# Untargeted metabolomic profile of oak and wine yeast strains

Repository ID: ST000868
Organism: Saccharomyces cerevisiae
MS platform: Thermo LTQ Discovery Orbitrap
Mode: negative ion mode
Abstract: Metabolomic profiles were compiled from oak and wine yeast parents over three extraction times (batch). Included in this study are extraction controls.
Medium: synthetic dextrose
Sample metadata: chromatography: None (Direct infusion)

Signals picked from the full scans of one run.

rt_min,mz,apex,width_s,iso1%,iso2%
0.26,131.035,5.4e4,13,-,-
0.26,270.849,4.2e4,9,-,-
0.26,180.060,3.4e4,3,-,-
0.26,655.327,3.2e5,5,-,-
0.26,326.594,2.1e5,3,-,-
0.26,163.904,7.5e4,3,-,-
0.26,72.822,5.9e4,9,-,-
0.26,72.819,5.9e4,6,-,-
0.26,232.902,4.1e4,6,-,-
0.26,81.648,4.0e4,11,-,-
0.26,360.123,3.8e4,5,-,-
0.26,72.794,3.4e4,5,-,-
0.26,169.027,3.1e4,6,-,-
0.27,655.395,3.9e5,7,-,-
0.27,654.792,9.9e4,5,-,-
0.27,163.836,8.9e4,5,-,-
0.27,163.842,8.1e4,7,-,-
0.27,337.054,3.0e4,6,-,-
0.27,87.255,2.8e4,14,-,-
0.28,654.978,3.1e5,3,-,-
0.28,156.991,8.5e4,10,-,-
0.28,163.769,6.8e4,2,-,-
0.28,72.806,6.7e4,13,-,-
0.28,163.734,6.6e4,3,-,-
0.28,163.754,5.7e4,4,-,-
0.28,163.776,5.2e4,4,-,-
0.28,485.916,4.6e4,2,-,-
0.28,163.722,4.3e4,2,-,-
0.28,183.018,4.2e4,5,-,-
0.29,655.291,4.4e5,5,-,-
0.29,359.119,2.6e5,7,-,-
0.29,131.083,1.2e5,15,-,-
0.29,163.823,9.5e4,4,-,-
0.29,158.970,7.9e4,8,-,-
0.29,163.759,6.9e4,4,-,-
0.29,190.883,6.4e4,9,-,-
0.29,72.805,4.9e4,4,-,-
0.29,366.109,4.5e4,10,-,-
0.29,72.778,4.1e4,4,-,-
0.29,72.786,3.8e4,3,-,-
0.29,72.776,3.5e4,3,-,-
0.29,254.967,3.2e4,5,-,-
0.29,72.770,3.0e4,5,-,-
0.29,163.707,2.7e4,3,-,-
0.30,367.105,1.6e5,8,-,-
0.30,163.797,7.6e4,5,-,-
0.30,72.810,6.3e4,16,-,-
0.30,72.816,4.9e4,3,-,-
0.30,679.691,4.9e4,7,-,-
0.30,72.771,3.8e4,2,-,-
0.30,163.727,3.5e4,4,-,-
0.30,72.791,3.3e4,3,-,-
0.30,72.766,3.0e4,4,-,-
0.30,655.215,2.9e5,2,-,-
0.30,655.082,2.2e5,2,129,-
0.30,163.853,9.9e4,8,-,-
0.30,163.814,7.4e4,5,-,-
0.30,72.813,6.4e4,2,-,-
0.30,72.798,4.8e4,5,-,-
0.31,655.164,4.2e5,4,-,-
0.31,655.128,3.5e5,2,-,-
0.31,326.590,2.2e5,5,-,-
0.31,163.785,9.5e4,3,-,-
0.31,217.012,7.5e4,10,-,-
0.31,352.936,7.4e4,8,-,-
0.31,72.800,6.9e4,7,-,-
0.31,72.796,5.0e4,10,-,-
0.31,72.784,4.5e4,5,-,-
0.32,655.431,2.2e5,2,-,-
0.32,163.904,8.5e4,6,-,-
0.32,272.828,6.7e4,11,-,-
0.32,163.802,6.4e4,4,-,-
0.32,72.828,5.1e4,11,-,-
0.32,163.920,4.9e4,6,-,-
0.32,141.090,2.9e4,3,-,-
0.33,116.960,9.1e4,5,-,-
0.33,126.981,4.1e4,4,-,-
0.34,655.564,3.6e5,6,-,-
0.34,326.604,2.1e5,4,-,-
0.34,198.905,1.2e5,10,-,-
0.34,173.105,1.1e5,15,-,-
0.34,163.880,9.2e4,2,-,-
0.34,656.256,6.7e4,6,-,-
0.34,196.962,6.2e4,14,-,-
0.34,238.859,6.0e4,9,-,-
0.34,154.916,5.1e4,10,-,-
0.34,234.872,4.6e4,9,-,-
0.34,236.056,3.1e4,4,-,-
0.34,656.004,3.3e5,2,-,-
0.34,655.967,3.3e5,5,-,-
0.34,157.064,1.9e5,12,-,-
0.34,159.007,1.6e5,11,-,-
0.34,164.003,1.0e5,2,-,-
0.34,163.941,1.0e5,6,-,-
0.34,163.936,9.2e4,4,-,-
0.34,163.891,6.7e4,7,-,-
0.34,72.864,5.6e4,4,-,-
0.34,72.868,5.1e4,4,-,-
0.34,143.108,5.0e4,3,-,-
0.34,164.020,3.8e4,3,-,-
0.34,234.882,3.3e4,6,-,-
0.35,655.778,3.2e5,4,-,-
0.35,72.854,6.7e4,6,-,-
0.35,272.838,5.7e4,7,-,-
0.35,163.973,5.5e4,5,-,-
0.36,655.388,2.7e5,1,103,-
0.36,236.861,2.4e5,10,-,-
0.36,115.017,1.3e5,13,-,-
0.36,72.856,6.7e4,14,-,-
0.36,180.988,3.9e4,6,-,-
0.36,159.030,3.9e4,14,-,-
0.36,321.257,3.1e4,3,-,-
0.36,81.651,2.3e4,4,-,-
0.37,655.940,3.6e5,4,-,-
0.37,656.075,2.5e5,3,-,-
0.37,163.961,8.5e4,6,-,-
0.37,164.007,7.7e4,4,-,-
0.37,163.992,7.1e4,4,-,-
0.37,163.949,6.1e4,5,-,-
0.37,72.877,4.6e4,4,-,-
0.37,72.886,4.4e4,5,-,-
0.37,72.913,3.7e4,5,-,-
0.38,655.766,2.7e5,4,-,-
0.38,163.966,8.4e4,5,-,-
0.38,163.957,8.2e4,4,-,-
0.38,72.873,7.0e4,4,-,-
0.38,72.891,5.7e4,4,-,-
0.38,72.849,5.3e4,10,-,-
0.38,326.640,4.3e4,4,-,-
0.38,72.880,3.8e4,4,-,-
0.39,655.474,4.8e5,3,65,-
0.39,163.860,9.5e4,7,-,-
0.39,163.883,5.7e4,4,-,-
0.39,655.716,4.2e5,4,-,-
0.39,655.753,3.6e5,3,-,-
0.39,163.916,9.0e4,6,-,-
0.39,72.883,5.4e4,5,-,-
0.39,72.870,4.9e4,7,-,-
0.39,485.924,4.8e4,7,-,-
0.39,72.901,3.1e4,3,-,-
0.40,656.066,3.9e5,2,-,-
0.40,656.170,3.7e5,2,-,-
0.40,220.887,1.1e5,13,-,-
0.40,164.026,9.3e4,2,-,-
0.40,160.950,9.2e4,11,-,-
0.40,336.817,8.2e4,8,-,-
0.40,163.981,4.9e4,4,-,-
0.41,655.648,4.4e5,3,-,-
0.41,326.609,2.0e5,2,-,-
0.42,654.910,2.0e5,5,-,-
0.42,655.095,1.6e5,2,-,-
0.42,654.810,1.6e5,2,-,-
0.42,211.060,7.6e4,11,-,-
0.42,163.778,6.2e4,2,-,-
0.42,699.732,4.4e4,7,-,-
0.42,419.591,4.1e4,3,-,-
0.43,163.838,8.8e4,3,-,-
0.43,72.821,8.0e4,5,-,-
0.43,163.808,6.9e4,4,-,-
0.43,679.670,5.9e4,5,-,-
0.43,72.803,5.2e4,2,-,-
0.43,655.344,4.3e5,4,-,-
0.43,654.970,2.3e5,2,-,-
0.43,655.193,2.1e5,2,94,-
0.43,163.845,8.6e4,14,-,-
0.43,195.550,6.1e4,7,-,-
0.43,163.772,4.6e4,4,-,-
0.44,326.632,1.6e5,3,-,-
0.44,163.901,1.1e5,5,-,-
0.44,87.255,3.3e4,21,-,-
0.45,655.393,4.6e5,4,-,-
0.45,655.688,2.7e5,3,-,-
0.45,163.870,6.9e4,2,-,-
0.45,163.949,5.5e4,5,-,-
0.45,72.862,4.1e4,3,-,-
0.45,72.876,3.2e4,9,-,-
0.45,115.077,2.4e4,6,-,-
0.46,655.323,3.2e5,2,-,-
0.46,655.549,3.1e5,3,-,-
0.47,163.933,1.0e5,10,-,-
0.47,163.972,6.8e4,2,-,-
0.47,163.921,6.3e4,16,-,-
0.47,72.861,4.9e4,3,-,-
0.47,182.932,4.3e4,5,-,-
0.47,72.895,3.7e4,4,-,-
0.47,72.898,3.4e4,3,-,-
0.47,163.917,1.1e5,4,-,-
0.47,163.921,9.8e4,13,-,-
0.47,163.881,7.1e4,7,-,-
0.47,163.968,6.5e4,5,-,-
0.47,72.847,6.0e4,3,-,-
0.48,655.719,5.3e5,2,-,-
0.48,326.599,2.3e5,4,-,-
0.48,655.621,2.2e5,3,-,-
0.48,655.933,1.7e5,4,-,-
0.48,656.024,1.6e5,4,-,-
0.48,163.906,1.2e5,4,-,-
0.48,163.956,1.1e5,3,-,-
0.48,163.945,9.5e4,10,-,-
0.48,72.872,7.1e4,3,-,-
